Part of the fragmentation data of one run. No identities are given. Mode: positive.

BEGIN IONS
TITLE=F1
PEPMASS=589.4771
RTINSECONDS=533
107.967 8
108.088 9
115.078 15
115.111 35
117.090 32
173.154 100
174.156 25
175.133 38
199.170 13
200.171 8
227.201 18
231.159 11
231.196 26
232.196 11
233.176 40
273.151 8
289.195 11
291.217 15
292.220 9
297.884 8
298.766 8
299.231 10
349.258 24
357.275 8
391.783 8
407.303 28
463.967 8
465.338 8
474.352 8
541.406 10
580.411 17
586.853 8
586.912 10
587.406 15
587.748 13
END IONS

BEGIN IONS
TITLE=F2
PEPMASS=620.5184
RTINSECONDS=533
115.114 17
155.104 18
173.152 26
185.134 18
209.129 17
233.181 26
255.241 17
290.234 21
293.263 19
299.248 17
366.134 22
395.807 17
458.978 17
597.951 33
611.978 39
612.479 40
616.935 62
617.439 64
617.545 19
617.806 36
617.941 100
618.404 21
618.453 49
618.955 19
END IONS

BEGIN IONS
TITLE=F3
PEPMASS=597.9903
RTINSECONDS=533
115.112 44
116.114 8
117.090 32
118.094 11
141.114 9
159.137 8
173.152 100
174.159 10
175.133 23
214.153 18
231.195 42
232.195 18
233.172 30
243.175 26
251.184 10
269.719 43
270.220 11
272.197 35
289.235 21
291.215 8
298.738 48
299.243 9
301.215 12
309.229 9
327.759 35
330.237 12
330.741 9
347.281 11
356.778 29
405.323 10
424.320 11
481.879 8
END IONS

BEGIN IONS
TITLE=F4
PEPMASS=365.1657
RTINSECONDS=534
131.001 88
304.929 100
339.307 83
349.297 100
END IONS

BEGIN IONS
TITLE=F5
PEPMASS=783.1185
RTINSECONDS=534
115.112 18
117.089 14
157.120 4
173.153 13
174.150 4
175.135 6
213.186 4
214.189 5
227.202 5
228.199 3
231.195 11
233.172 4
298.735 5
365.133 6
366.139 3
369.267 5
371.234 4
445.317 3
480.391 3
600.437 4
601.431 4
763.668 3
772.077 5
772.587 4
773.598 4
775.062 5
780.223 3
780.428 3
780.592 99
781.096 100
781.596 46
END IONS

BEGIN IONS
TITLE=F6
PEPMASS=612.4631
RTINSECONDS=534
115.111 7
173.154 10
185.134 4
214.154 6
243.177 6
272.197 4
289.236 4
301.219 3
369.258 2
429.279 2
600.434 7
600.936 11
601.438 5
601.936 2
608.947 78
609.448 100
609.951 56
610.452 22
610.954 7
END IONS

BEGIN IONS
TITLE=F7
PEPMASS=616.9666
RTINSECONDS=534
107.082 36
115.113 86
117.089 57
129.988 40
173.152 53
231.200 41
233.166 36
242.982 36
251.160 72
289.242 100
309.200 79
321.054 40
328.258 47
337.105 40
338.223 41
338.725 40
349.899 38
356.768 41
363.135 41
387.204 38
447.328 38
447.870 41
598.461 52
608.423 98
611.976 100
612.097 38
612.649 40
612.930 40
613.431 59
614.040 55
END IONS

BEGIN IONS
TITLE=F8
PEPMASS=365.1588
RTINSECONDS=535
107.969 100
129.991 80
151.094 84
184.887 76
213.950 96
226.954 80
243.090 84
244.104 84
245.882 92
252.880 76
277.950 76
300.879 64
321.978 88
336.896 52
363.222 80
END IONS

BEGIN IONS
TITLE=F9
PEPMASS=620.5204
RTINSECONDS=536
118.097 32
146.097 34
173.158 61
174.154 37
177.110 42
212.179 34
270.215 31
277.920 31
311.108 30
321.275 69
331.269 32
399.323 31
423.987 32
597.953 48
598.452 55
598.982 34
601.441 30
608.836 34
608.948 58
609.419 32
611.429 31
611.962 44
612.011 38
612.468 48
612.977 44
613.479 34
614.082 28
616.931 42
617.439 100
617.799 49
617.945 83
618.437 54
618.946 35
END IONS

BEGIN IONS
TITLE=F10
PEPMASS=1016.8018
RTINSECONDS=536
199.165 6
227.113 8
227.201 100
227.236 8
228.151 8
228.203 25
255.225 7
293.222 9
432.280 8
576.387 6
595.303 6
611.945 8
635.740 7
802.031 6
849.844 7
935.634 7
952.064 7
996.670 7
1013.321 8
1013.682 8
END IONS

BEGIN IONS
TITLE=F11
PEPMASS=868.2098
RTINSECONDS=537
101.096 23
115.072 30
115.108 27
117.091 27
172.093 26
173.153 100
174.156 33
175.131 22
176.135 21
185.131 38
199.041 26
216.923 23
231.192 41
232.202 21
233.179 34
283.174 21
307.245 27
325.322 22
337.108 23
347.295 23
441.196 21
446.873 29
504.344 21
611.404 23
685.456 22
715.090 28
795.519 24
813.870 28
822.503 27
843.158 21
865.583 31
866.607 30
END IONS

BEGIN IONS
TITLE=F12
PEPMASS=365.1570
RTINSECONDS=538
107.970 56
112.898 59
132.984 74
151.096 74
152.972 62
165.079 65
226.951 59
243.099 100
279.962 59
363.150 71
END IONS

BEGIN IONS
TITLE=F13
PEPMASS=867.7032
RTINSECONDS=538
115.111 47
173.152 49
189.154 28
214.156 28
221.761 25
233.172 27
243.184 28
269.725 100
272.191 53
289.236 29
298.749 27
301.222 32
307.245 44
309.861 29
327.761 56
332.265 27
357.275 29
367.924 25
371.257 33
386.304 25
398.235 27
456.320 32
463.361 34
494.768 27
567.378 25
634.126 33
634.727 28
641.402 33
647.493 29
695.428 29
797.438 25
859.149 32
860.618 27
860.799 27
863.105 25
865.068 28
END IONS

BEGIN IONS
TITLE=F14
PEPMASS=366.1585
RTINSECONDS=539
113.135 95
172.119 100
326.912 91
END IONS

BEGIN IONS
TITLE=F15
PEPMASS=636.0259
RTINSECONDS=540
117.092 55
173.151 65
174.159 75
175.135 43
217.178 37
231.191 33
233.177 33
255.228 38
269.712 37
270.218 35
280.228 38
280.691 37
283.261 35
305.220 37
328.258 38
366.138 35
473.890 53
487.938 37
503.835 35
557.185 48
566.095 43
622.607 45
626.993 100
627.470 82
627.994 55
628.487 37
632.926 33
633.025 35
633.125 35
633.921 35
634.311 35
END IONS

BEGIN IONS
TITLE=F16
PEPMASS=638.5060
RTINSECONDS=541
115.110 8
117.091 8
123.940 5
159.146 5
173.153 14
174.152 10
185.139 5
231.199 11
233.173 5
243.175 9
269.713 7
270.725 6
289.238 7
325.824 5
329.236 5
330.734 5
369.268 7
626.975 23
627.477 14
627.984 5
628.487 6
629.460 15
631.101 5
635.394 6
635.488 100
635.995 72
636.491 42
636.996 34
END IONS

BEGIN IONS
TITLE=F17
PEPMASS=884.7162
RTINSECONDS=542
227.201 100
228.203 14
322.213 2
365.134 2
598.038 2
795.530 2
END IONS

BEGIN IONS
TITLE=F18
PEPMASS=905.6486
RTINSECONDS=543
115.081 81
222.113 58
228.202 56
231.200 100
283.261 64
321.280 50
334.163 61
337.102 53
337.749 58
526.291 58
566.331 64
602.387 61
640.435 89
701.450 56
728.250 56
748.481 56
863.575 44
874.691 56
902.945 53
903.635 58
903.796 44
END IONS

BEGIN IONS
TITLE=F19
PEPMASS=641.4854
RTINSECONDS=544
115.112 2
117.090 3
173.153 7
185.134 2
214.153 5
243.174 3
272.195 4
301.721 2
311.220 3
621.420 2
629.453 7
629.953 8
630.458 4
637.968 90
638.469 100
638.970 56
639.470 17
639.977 7
END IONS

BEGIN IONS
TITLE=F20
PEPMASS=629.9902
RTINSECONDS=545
115.112 35
116.115 9
117.090 32
173.154 100
174.158 19
175.134 22
214.154 19
231.193 53
232.197 14
233.174 37
241.201 10
243.175 11
269.720 32
270.220 10
272.196 26
289.238 24
298.738 38
299.739 13
301.223 16
301.719 12
327.763 23
328.269 10
330.240 16
330.753 10
348.281 9
357.283 11
371.236 16
405.320 16
463.369 10
504.349 10
541.389 10
626.468 11
626.974 85
627.479 69
627.981 37
628.477 24
END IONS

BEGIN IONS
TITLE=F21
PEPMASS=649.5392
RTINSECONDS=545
115.111 32
117.087 19
131.090 21
176.111 20
213.181 33
227.197 22
231.202 34
289.250 24
337.103 62
338.104 40
341.887 21
403.230 20
409.720 19
413.289 20
442.818 23
443.291 24
603.842 20
603.950 21
627.311 19
634.372 20
635.433 21
637.955 33
638.465 35
640.989 41
641.497 44
641.941 19
645.948 82
646.454 93
646.956 100
647.189 23
647.457 50
END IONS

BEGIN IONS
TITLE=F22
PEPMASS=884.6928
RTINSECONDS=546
95.085 3
107.969 2
117.077 3
172.134 3
184.891 3
199.173 3
227.200 100
227.242 3
228.203 16
229.206 2
255.227 2
362.904 2
424.188 3
468.371 2
493.368 2
532.902 3
534.370 2
535.347 3
564.696 2
616.458 2
650.386 2
729.447 2
742.186 2
797.865 3
880.614 2
881.640 2
882.594 4
END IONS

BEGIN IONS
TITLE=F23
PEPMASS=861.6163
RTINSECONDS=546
123.940 59
173.154 100
175.131 59
184.899 49
227.206 46
241.197 76
243.168 51
269.722 66
272.189 49
283.268 54
289.239 83
322.281 46
330.235 46
334.261 46
372.235 68
375.202 46
388.265 46
407.301 49
415.256 46
441.284 51
442.271 49
451.918 59
493.443 51
617.402 46
640.443 56
640.929 54
650.472 54
772.589 51
774.519 54
783.481 51
807.446 56
812.640 51
824.083 54
828.793 49
856.337 61
858.672 90
END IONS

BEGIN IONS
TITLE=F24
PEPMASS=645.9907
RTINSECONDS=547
115.113 100
173.153 56
193.029 45
214.141 35
233.169 35
255.228 35
337.179 35
363.760 40
379.799 39
406.298 37
577.371 37
617.421 39
637.444 87
637.955 35
638.173 39
638.448 81
638.935 56
641.493 47
641.951 90
641.994 61
642.476 82
642.969 89
644.126 42
644.439 52
644.475 35
END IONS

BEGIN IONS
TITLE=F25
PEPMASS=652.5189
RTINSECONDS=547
115.109 4
133.087 5
173.151 6
214.162 5
231.188 7
301.225 5
337.104 13
338.111 4
338.158 5
345.222 5
363.241 4
399.164 4
425.766 4
458.872 4
465.291 4
482.053 6
546.644 4
626.974 9
627.489 10
629.444 5
636.392 4
640.919 4
640.987 5
641.502 9
643.004 5
647.792 4
648.940 10
649.002 4
649.446 17
649.504 100
649.590 5
650.006 65
650.137 5
650.269 5
650.506 44
651.006 17
END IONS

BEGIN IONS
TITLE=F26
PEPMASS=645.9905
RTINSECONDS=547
99.084 38
115.109 27
117.090 38
173.154 33
193.010 26
193.156 25
215.155 38
237.081 25
332.863 27
337.102 26
347.731 28
350.774 25
359.948 32
367.252 32
399.741 39
425.307 33
426.176 27
637.944 64
638.450 52
640.993 40
641.493 38
641.850 28
641.947 38
642.451 100
642.961 81
643.500 38
643.993 26
644.145 26
644.483 41
END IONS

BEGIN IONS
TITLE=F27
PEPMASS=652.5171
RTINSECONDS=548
101.063 6
115.113 7
117.091 10
118.095 7
173.153 17
174.159 6
175.134 8
203.178 7
231.192 13
261.106 7
298.739 8
299.241 6
321.272 7
321.760 7
337.103 41
338.107 22
339.110 10
349.257 6
363.237 6
462.350 7
535.844 7
581.243 6
617.520 7
629.928 6
640.997 15
641.996 6
646.114 8
647.130 6
648.506 7
648.856 7
648.939 18
649.506 81
650.006 100
650.503 62
650.951 7
651.004 19
END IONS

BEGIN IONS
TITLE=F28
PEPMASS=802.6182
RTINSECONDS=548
101.057 6
109.102 8
191.131 8
205.109 7
227.201 88
228.076 6
228.204 100
229.206 48
233.176 6
243.146 6
285.236 7
298.743 6
324.218 6
342.122 6
360.292 6
365.142 6
381.109 6
386.785 6
429.281 6
525.352 6
540.091 7
576.125 6
587.442 7
590.429 6
601.397 43
602.397 24
640.947 7
679.183 6
687.921 7
780.568 6
792.707 7
798.623 88
799.622 55
800.539 6
800.624 15
801.096 10
END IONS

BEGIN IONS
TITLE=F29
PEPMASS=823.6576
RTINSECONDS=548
121.104 22
173.161 18
175.134 18
183.173 20
184.888 11
227.201 100
228.201 44
231.203 18
272.222 17
284.816 16
289.239 18
321.268 18
330.727 22
357.918 18
405.321 20
487.323 19
496.827 18
503.452 19
506.267 19
512.733 18
546.374 19
549.497 18
580.342 18
601.368 17
641.437 16
655.420 21
675.535 16
731.678 18
813.592 16
819.548 62
820.555 32
821.536 14
823.660 34
END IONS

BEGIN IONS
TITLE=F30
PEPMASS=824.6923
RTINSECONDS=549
161.098 15
171.134 12
212.133 17
227.199 100
228.209 26
271.183 15
284.809 14
297.188 14
301.898 14
375.229 16
399.280 13
440.963 12
464.292 12
482.796 13
484.571 18
550.489 10
570.399 12
589.690 15
640.954 12
679.908 12
688.734 15
701.898 13
754.062 13
754.611 10
779.573 13
811.213 13
820.552 20
821.554 52
823.056 13
END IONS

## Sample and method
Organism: Homo sapiens
Mass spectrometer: maXis
Material: skin swab
Data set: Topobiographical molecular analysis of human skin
